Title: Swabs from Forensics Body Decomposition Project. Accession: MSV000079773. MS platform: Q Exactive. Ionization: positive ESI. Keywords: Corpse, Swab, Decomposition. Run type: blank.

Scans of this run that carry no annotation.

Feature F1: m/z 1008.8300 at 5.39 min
	(89.060,5%)
	(283.263,15%)
	(284.266,4%)
	(311.261,5%)
	(311.294,100%)
	(312.297,24%)

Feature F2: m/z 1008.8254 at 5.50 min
	(283.263,12%)
	(311.294,100%)
	(312.297,23%)

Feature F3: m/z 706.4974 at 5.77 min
	(283.262,6%)
	(327.077,11%)
	(383.140,29%)
	(384.143,7%)
	(439.203,57%)
	(440.206,18%)
	(495.265,100%)
	(496.269,34%)
	(551.328,53%)
	(552.331,19%)
	(607.390,56%)
	(608.394,25%)
	(663.453,41%)
	(664.456,22%)

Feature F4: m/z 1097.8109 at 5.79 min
	(98.985,18%)
	(327.077,11%)
	(383.140,31%)
	(384.144,7%)
	(439.203,58%)
	(440.206,16%)
	(495.265,100%)
	(496.269,33%)
	(551.328,49%)
	(552.331,20%)
	(607.390,53%)
	(608.394,22%)
	(663.453,29%)
	(664.456,15%)

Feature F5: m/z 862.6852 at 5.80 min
	(200.237,100%)
	(201.240,13%)
	(283.263,24%)
	(311.294,4%)

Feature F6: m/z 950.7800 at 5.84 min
	(283.263,10%)
	(297.278,87%)
	(298.282,17%)
	(311.294,100%)
	(312.297,21%)
	(325.310,7%)

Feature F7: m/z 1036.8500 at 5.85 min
	(98.984,7%)
	(283.263,9%)
	(311.294,100%)
	(312.297,21%)
	(339.325,85%)
	(340.329,20%)
	(367.355,4%)

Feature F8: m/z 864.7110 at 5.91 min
	(255.231,14%)
	(283.263,100%)
	(284.266,20%)
	(311.294,14%)

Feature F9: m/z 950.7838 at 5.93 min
	(283.263,10%)
	(297.278,98%)
	(298.282,18%)
	(311.294,100%)
	(312.297,20%)
	(325.309,8%)
	(950.782,4%)

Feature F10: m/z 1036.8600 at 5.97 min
	(98.985,10%)
	(283.263,12%)
	(311.294,100%)
	(312.297,21%)
	(339.325,85%)
	(340.329,20%)
	(1036.860,4%)

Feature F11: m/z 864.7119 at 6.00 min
	(255.231,20%)
	(283.263,100%)
	(284.266,19%)
	(311.294,20%)
	(312.297,5%)

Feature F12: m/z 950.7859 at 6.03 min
	(283.263,12%)
	(297.278,98%)
	(298.282,20%)
	(311.294,100%)
	(312.297,21%)
	(325.310,9%)
	(950.785,5%)
